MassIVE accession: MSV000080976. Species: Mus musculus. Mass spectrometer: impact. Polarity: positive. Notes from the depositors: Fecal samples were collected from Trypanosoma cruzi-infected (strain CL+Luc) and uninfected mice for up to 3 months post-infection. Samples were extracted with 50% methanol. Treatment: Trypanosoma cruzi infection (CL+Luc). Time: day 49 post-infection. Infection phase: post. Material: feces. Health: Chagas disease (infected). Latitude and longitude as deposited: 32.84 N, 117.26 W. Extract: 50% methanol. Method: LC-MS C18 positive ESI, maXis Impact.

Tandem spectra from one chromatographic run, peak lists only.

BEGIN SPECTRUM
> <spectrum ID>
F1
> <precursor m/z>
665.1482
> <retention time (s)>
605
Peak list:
mz=663.444 int=90.8
mz=663.200 int=36.5
mz=663.108 int=100.0
mz=662.949 int=24.8
mz=662.774 int=83.3
mz=639.434 int=11.9
mz=639.101 int=12.5
mz=623.401 int=15.7
mz=621.418 int=23.0
mz=565.362 int=12.2
mz=563.378 int=23.1
mz=526.346 int=12.1
mz=507.316 int=10.4
mz=505.335 int=25.3
mz=497.325 int=16.4
mz=496.328 int=8.5
mz=468.303 int=18.0
mz=467.313 int=11.0
mz=449.274 int=14.0
mz=447.296 int=29.6
mz=439.280 int=15.5
mz=438.289 int=13.8
mz=410.261 int=12.3
mz=409.266 int=12.5
mz=391.233 int=15.2
mz=389.253 int=23.6
mz=381.239 int=8.6
mz=380.247 int=15.7
mz=333.192 int=8.8
mz=331.212 int=9.1
mz=313.202 int=10.1
mz=233.179 int=11.9
mz=175.137 int=18.7
mz=157.126 int=10.5
mz=117.096 int=25.6
mz=99.086 int=9.5
END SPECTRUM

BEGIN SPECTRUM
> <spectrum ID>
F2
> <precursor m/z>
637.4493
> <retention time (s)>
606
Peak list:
mz=635.670 int=42.5
mz=635.420 int=73.2
mz=635.167 int=75.9
mz=634.917 int=55.9
mz=634.429 int=34.2
mz=622.426 int=28.8
mz=621.418 int=72.4
mz=593.388 int=45.2
mz=563.377 int=77.0
mz=535.347 int=52.7
mz=511.339 int=30.8
mz=505.336 int=91.2
mz=482.318 int=33.2
mz=477.303 int=58.0
mz=453.297 int=45.7
mz=448.299 int=28.0
mz=447.295 int=100.0
mz=438.289 int=29.8
mz=424.775 int=38.1
mz=424.275 int=42.3
mz=419.263 int=60.0
mz=409.270 int=32.5
mz=395.254 int=26.7
mz=389.253 int=75.4
mz=380.249 int=33.4
mz=371.243 int=29.8
mz=361.221 int=42.9
mz=331.211 int=36.7
mz=313.202 int=40.8
mz=233.180 int=31.1
mz=175.137 int=61.8
mz=157.127 int=31.5
mz=117.096 int=68.4
mz=115.080 int=28.1
END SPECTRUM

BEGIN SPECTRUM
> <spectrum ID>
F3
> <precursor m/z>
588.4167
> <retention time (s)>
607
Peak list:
mz=564.383 int=29.8
mz=563.376 int=76.2
mz=554.370 int=15.5
mz=525.353 int=18.9
mz=506.340 int=25.5
mz=505.337 int=87.8
mz=503.322 int=16.4
mz=496.826 int=17.5
mz=496.333 int=31.5
mz=467.816 int=26.1
mz=467.309 int=33.4
mz=448.300 int=24.1
mz=447.296 int=98.2
mz=438.294 int=46.3
mz=429.286 int=15.2
mz=409.771 int=27.1
mz=409.269 int=46.2
mz=390.258 int=24.9
mz=389.253 int=100.0
mz=380.251 int=26.1
mz=371.245 int=33.8
mz=351.228 int=28.7
mz=331.213 int=29.9
mz=313.204 int=32.6
mz=233.179 int=18.4
mz=186.129 int=18.4
mz=175.138 int=25.1
mz=157.110 int=20.2
mz=117.096 int=59.5
END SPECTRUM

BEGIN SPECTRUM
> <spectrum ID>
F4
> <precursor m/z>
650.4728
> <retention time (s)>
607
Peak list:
mz=648.768 int=35.2
mz=648.434 int=68.3
mz=648.096 int=58.0
mz=637.414 int=48.0
mz=621.419 int=55.4
mz=579.370 int=37.1
mz=563.377 int=65.5
mz=533.351 int=25.0
mz=521.333 int=34.8
mz=505.337 int=75.5
mz=504.332 int=37.3
mz=475.811 int=25.8
mz=475.307 int=33.3
mz=467.311 int=32.5
mz=463.291 int=37.1
mz=447.295 int=100.0
mz=446.290 int=46.4
mz=438.291 int=31.4
mz=417.267 int=35.0
mz=409.271 int=27.6
mz=405.247 int=46.2
mz=389.253 int=67.2
mz=388.248 int=34.6
mz=380.248 int=29.6
mz=371.244 int=26.8
mz=347.206 int=32.4
mz=331.214 int=21.8
mz=313.203 int=27.1
mz=233.178 int=33.9
mz=175.137 int=50.3
mz=157.126 int=23.8
mz=133.091 int=23.1
mz=117.096 int=62.0
mz=99.086 int=26.2
END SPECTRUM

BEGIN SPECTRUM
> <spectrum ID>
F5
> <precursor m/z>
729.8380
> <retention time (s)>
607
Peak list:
mz=727.479 int=32.1
mz=727.156 int=43.4
mz=726.818 int=90.1
mz=726.483 int=100.0
mz=726.149 int=38.1
mz=697.437 int=30.1
mz=680.460 int=16.5
mz=679.459 int=44.5
mz=665.450 int=15.2
mz=639.396 int=23.9
mz=621.414 int=46.7
mz=607.404 int=16.6
mz=563.375 int=47.0
mz=523.311 int=17.3
mz=505.822 int=14.7
mz=505.331 int=48.9
mz=491.320 int=15.4
mz=476.298 int=24.2
mz=465.269 int=18.7
mz=447.291 int=46.3
mz=418.259 int=21.4
mz=409.270 int=16.1
mz=389.250 int=37.6
mz=375.238 int=15.1
mz=349.184 int=24.1
mz=331.212 int=17.4
mz=313.202 int=25.1
mz=233.179 int=30.1
mz=186.128 int=15.5
mz=177.117 int=16.6
mz=175.138 int=55.6
mz=157.127 int=40.6
mz=133.089 int=23.4
mz=117.096 int=82.9
mz=115.080 int=20.9
mz=99.086 int=37.2
END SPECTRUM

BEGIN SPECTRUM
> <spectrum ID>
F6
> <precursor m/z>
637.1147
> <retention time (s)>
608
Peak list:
mz=635.420 int=39.6
mz=635.168 int=54.5
mz=634.913 int=38.0
mz=621.418 int=66.3
mz=593.389 int=54.0
mz=563.376 int=73.2
mz=535.347 int=40.2
mz=506.339 int=26.8
mz=505.336 int=82.0
mz=482.317 int=43.1
mz=477.306 int=43.7
mz=467.313 int=24.3
mz=453.295 int=39.0
mz=447.296 int=100.0
mz=438.291 int=28.8
mz=424.777 int=27.7
mz=424.274 int=50.6
mz=419.263 int=47.7
mz=409.271 int=39.5
mz=395.258 int=42.5
mz=389.253 int=64.5
mz=380.247 int=25.5
mz=371.244 int=26.4
mz=361.223 int=40.7
mz=331.213 int=28.0
mz=313.203 int=25.6
mz=233.178 int=31.3
mz=175.137 int=52.6
mz=157.126 int=28.7
mz=117.096 int=61.2
mz=99.086 int=37.3
END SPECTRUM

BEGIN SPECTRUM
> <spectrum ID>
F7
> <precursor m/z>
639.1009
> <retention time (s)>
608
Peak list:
mz=639.101 int=100.0
mz=622.423 int=1.8
mz=621.419 int=5.0
mz=593.391 int=3.3
mz=564.380 int=1.8
mz=563.378 int=4.2
mz=535.347 int=3.0
mz=511.338 int=2.2
mz=505.336 int=5.8
mz=482.319 int=3.7
mz=477.305 int=4.0
mz=467.311 int=1.9
mz=453.297 int=4.4
mz=448.298 int=2.3
mz=447.294 int=7.3
mz=438.289 int=2.2
mz=424.277 int=3.7
mz=419.264 int=4.1
mz=409.270 int=2.4
mz=395.254 int=3.2
mz=389.255 int=5.3
mz=380.251 int=2.5
mz=371.243 int=2.0
mz=366.232 int=2.4
mz=361.224 int=2.6
mz=331.211 int=1.9
mz=313.201 int=2.2
mz=186.128 int=1.8
mz=175.137 int=2.8
mz=117.096 int=4.6
END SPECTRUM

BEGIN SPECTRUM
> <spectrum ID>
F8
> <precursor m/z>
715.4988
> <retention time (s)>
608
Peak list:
mz=712.807 int=22.5
mz=712.476 int=78.3
mz=712.143 int=76.7
mz=711.808 int=48.6
mz=711.458 int=40.7
mz=679.460 int=45.0
mz=665.443 int=25.5
mz=653.412 int=34.7
mz=621.418 int=55.0
mz=607.404 int=25.7
mz=570.368 int=21.9
mz=563.377 int=61.2
mz=537.326 int=21.7
mz=512.329 int=23.6
mz=505.335 int=52.5
mz=483.309 int=29.6
mz=479.283 int=22.3
mz=454.285 int=26.3
mz=447.294 int=67.4
mz=438.290 int=23.3
mz=425.268 int=22.6
mz=421.243 int=24.8
mz=409.272 int=22.8
mz=389.254 int=51.7
mz=363.201 int=24.8
mz=233.179 int=41.8
mz=186.128 int=21.7
mz=175.138 int=83.6
mz=157.126 int=35.3
mz=157.110 int=21.9
mz=133.091 int=39.5
mz=117.096 int=100.0
mz=115.081 int=27.7
mz=99.086 int=46.4
mz=89.066 int=22.4
mz=87.049 int=21.7
END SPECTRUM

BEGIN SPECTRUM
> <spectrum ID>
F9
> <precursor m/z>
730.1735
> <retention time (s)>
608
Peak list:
mz=727.481 int=59.1
mz=727.150 int=67.6
mz=726.816 int=100.0
mz=726.479 int=93.6
mz=697.435 int=55.4
mz=679.458 int=75.9
mz=639.392 int=34.4
mz=622.420 int=31.3
mz=621.419 int=73.4
mz=592.385 int=25.8
mz=581.350 int=32.6
mz=564.377 int=23.9
mz=563.375 int=81.1
mz=534.341 int=42.7
mz=523.309 int=30.3
mz=505.332 int=93.5
mz=476.301 int=30.0
mz=447.292 int=87.3
mz=438.289 int=33.6
mz=418.255 int=24.6
mz=409.269 int=26.4
mz=407.228 int=30.0
mz=389.250 int=80.5
mz=349.185 int=38.6
mz=313.202 int=26.2
mz=233.179 int=46.0
mz=186.128 int=27.1
mz=177.117 int=30.8
mz=175.138 int=84.0
mz=157.128 int=39.3
mz=144.082 int=27.6
mz=133.090 int=39.9
mz=117.097 int=94.0
mz=115.080 int=36.3
mz=99.086 int=38.4
mz=87.050 int=26.2
END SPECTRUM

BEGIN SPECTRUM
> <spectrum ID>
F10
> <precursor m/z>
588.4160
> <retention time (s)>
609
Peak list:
mz=564.380 int=31.7
mz=563.379 int=70.7
mz=525.347 int=14.6
mz=506.338 int=28.8
mz=505.336 int=71.1
mz=503.320 int=15.1
mz=496.832 int=18.8
mz=496.329 int=25.7
mz=467.817 int=17.5
mz=467.311 int=27.3
mz=448.303 int=21.8
mz=447.295 int=100.0
mz=438.793 int=18.2
mz=438.288 int=30.5
mz=429.289 int=17.4
mz=409.772 int=29.0
mz=409.270 int=49.1
mz=390.260 int=20.8
mz=389.252 int=83.8
mz=380.755 int=21.6
mz=380.249 int=33.9
mz=371.240 int=18.0
mz=351.227 int=23.9
mz=331.212 int=36.9
mz=313.203 int=39.3
mz=186.128 int=15.0
mz=175.137 int=25.1
mz=157.108 int=23.0
mz=117.097 int=41.9
END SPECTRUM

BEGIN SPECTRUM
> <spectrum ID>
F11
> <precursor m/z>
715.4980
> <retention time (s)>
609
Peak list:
mz=712.473 int=66.3
mz=712.138 int=88.0
mz=711.805 int=54.3
mz=711.452 int=43.9
mz=679.463 int=55.9
mz=653.410 int=32.9
mz=621.417 int=61.2
mz=607.405 int=24.3
mz=595.368 int=26.7
mz=570.368 int=24.5
mz=563.378 int=57.3
mz=541.346 int=29.3
mz=537.327 int=28.1
mz=512.327 int=28.6
mz=505.334 int=67.5
mz=483.304 int=32.3
mz=479.282 int=25.6
mz=467.311 int=24.8
mz=454.285 int=28.1
mz=447.295 int=75.6
mz=438.289 int=28.4
mz=425.263 int=23.9
mz=421.242 int=30.2
mz=396.243 int=34.3
mz=389.253 int=62.1
mz=380.249 int=32.4
mz=371.244 int=25.2
mz=363.203 int=26.5
mz=233.178 int=41.7
mz=177.118 int=24.2
mz=175.137 int=74.0
mz=157.128 int=42.5
mz=133.091 int=38.2
mz=117.096 int=100.0
mz=99.086 int=39.8
mz=87.050 int=30.1
END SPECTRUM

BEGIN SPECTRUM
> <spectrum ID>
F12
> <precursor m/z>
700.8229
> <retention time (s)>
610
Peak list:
mz=698.460 int=36.4
mz=698.130 int=33.9
mz=697.802 int=59.6
mz=697.464 int=70.5
mz=697.133 int=31.3
mz=681.446 int=27.6
mz=679.462 int=54.9
mz=667.425 int=38.6
mz=621.421 int=56.8
mz=609.384 int=32.2
mz=563.376 int=58.8
mz=549.360 int=26.5
mz=548.357 int=27.6
mz=505.336 int=57.0
mz=493.298 int=28.6
mz=490.313 int=27.9
mz=461.293 int=28.5
mz=449.276 int=26.5
mz=447.293 int=64.3
mz=435.257 int=27.6
mz=432.272 int=34.5
mz=417.262 int=26.4
mz=409.271 int=29.6
mz=389.252 int=65.3
mz=377.217 int=28.1
mz=233.179 int=61.4
mz=175.137 int=83.4
mz=157.127 int=48.9
mz=133.090 int=40.6
mz=117.096 int=100.0
mz=115.081 int=45.3
mz=99.086 int=37.7
mz=87.051 int=34.0
END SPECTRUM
